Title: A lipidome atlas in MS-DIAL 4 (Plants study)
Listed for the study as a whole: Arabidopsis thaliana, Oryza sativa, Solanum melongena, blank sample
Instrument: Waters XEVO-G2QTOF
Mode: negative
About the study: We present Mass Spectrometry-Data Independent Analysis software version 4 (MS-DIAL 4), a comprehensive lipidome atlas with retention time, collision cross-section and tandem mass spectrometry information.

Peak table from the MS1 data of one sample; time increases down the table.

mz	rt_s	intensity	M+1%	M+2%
144.923	7	7.7e2	-	-
387.115	15	5.5e3	-	-
563.143	15	2.2e3	-	-
739.188	15	1.3e3	50	-
593.155	15	9.4e2	-	-
688.188	15	9.0e2	-	-
865.235	15	7.5e2	-	-
341.109	16	1.2e4	14	4
491.119	16	1.1e4	25	6
823.229	16	5.8e3	44	-
861.242	16	3.3e3	-	-
781.213	16	2.3e3	60	-
687.193	16	1.9e3	-	-
769.198	16	1.4e3	-	-
471.075	16	1.2e3	-	-
179.056	16	1.1e3	-	-
128.960	16	1.1e3	-	-
153.019	16	2.8e3	17	-
112.987	16	2.0e3	-	-
699.157	16	1.8e3	-	-
355.104	16	1.1e3	-	-
111.008	16	9.6e2	-	-
564.139	16	9.0e2	-	-
703.200	16	8.9e2	-	-
173.009	18	8.4e3	-	-
525.139	18	6.3e3	37	8
142.999	18	3.4e3	-	-
129.019	18	1.0e3	-	-
137.025	20	2.0e3	-	-
100.933	20	1.8e3	-	-
579.135	20	9.1e2	-	-
329.067	21	3.4e4	19	4
813.212	21	8.6e2	-	-
554.112	21	8.0e2	-	-
158.975	21	1.6e3	20	-
588.135	22	1.1e3	43	-
659.141	22	9.2e2	-	-
178.842	22	2.7e3	-	-
299.055	23	9.8e2	-	-
178.976	24	1.1e3	-	-
206.972	24	9.0e2	-	-
213.150	25	1.1e3	-	-
146.938	25	9.3e2	-	-
176.843	26	1.7e3	-	-
158.973	27	7.6e2	-	-
256.954	30	7.6e2	-	-
219.846	31	1.3e3	-	-
158.976	33	1.3e3	-	-
144.923	35	9.6e2	-	-
109.039	37	1.0e3	-	-
206.971	37	8.3e2	-	-
257.820	40	8.8e2	-	-
255.822	43	7.4e2	-	-
219.845	44	1.2e3	-	-
255.819	51	7.5e2	-	-
221.842	54	9.1e2	-	-
180.839	57	1.5e3	-	-
144.922	58	1.1e3	-	-
158.977	58	9.9e2	-	-
180.841	68	1.2e3	-	-
180.839	70	1.0e3	-	-
221.843	72	8.4e2	-	-
721.370	74	1.2e3	-	-
144.923	75	1.0e3	-	-
221.841	76	7.5e2	-	-
180.840	78	1.2e3	-	-
221.843	79	8.2e2	-	-
261.893	81	7.8e2	-	-
257.818	82	9.2e2	-	-
255.823	90	9.2e2	-	-
219.846	92	1.3e3	-	-
221.844	93	8.2e2	-	-
560.318	94	9.0e2	-	-
559.315	95	2.7e3	37	-
255.823	98	1.0e3	-	-
221.842	102	7.7e2	-	-
255.822	106	9.8e2	-	-
773.421	107	7.5e2	33	-
257.820	108	9.4e2	-	-
221.845	109	7.8e2	-	-
485.283	110	2.2e3	-	-
144.924	110	1.3e3	-	-
540.333	112	8.5e2	-	-
452.279	115	9.6e2	23	-
255.824	118	8.4e2	-	-
219.846	119	1.1e3	-	-
257.820	119	1.0e3	-	-
907.483	123	1.3e3	-	-
871.509	123	1.0e3	26	-
917.512	123	6.7e3	52	15
1031.492	123	9.0e2	62	24
909.488	123	8.8e2	-	-
934.505	124	9.0e2	-	-
908.490	124	8.3e2	-	-
255.821	125	9.2e2	-	-
219.844	126	1.0e3	-	-
257.816	126	1.0e3	-	-
221.842	127	1.0e3	-	-
600.351	128	9.8e2	-	-
610.373	128	1.7e4	33	8
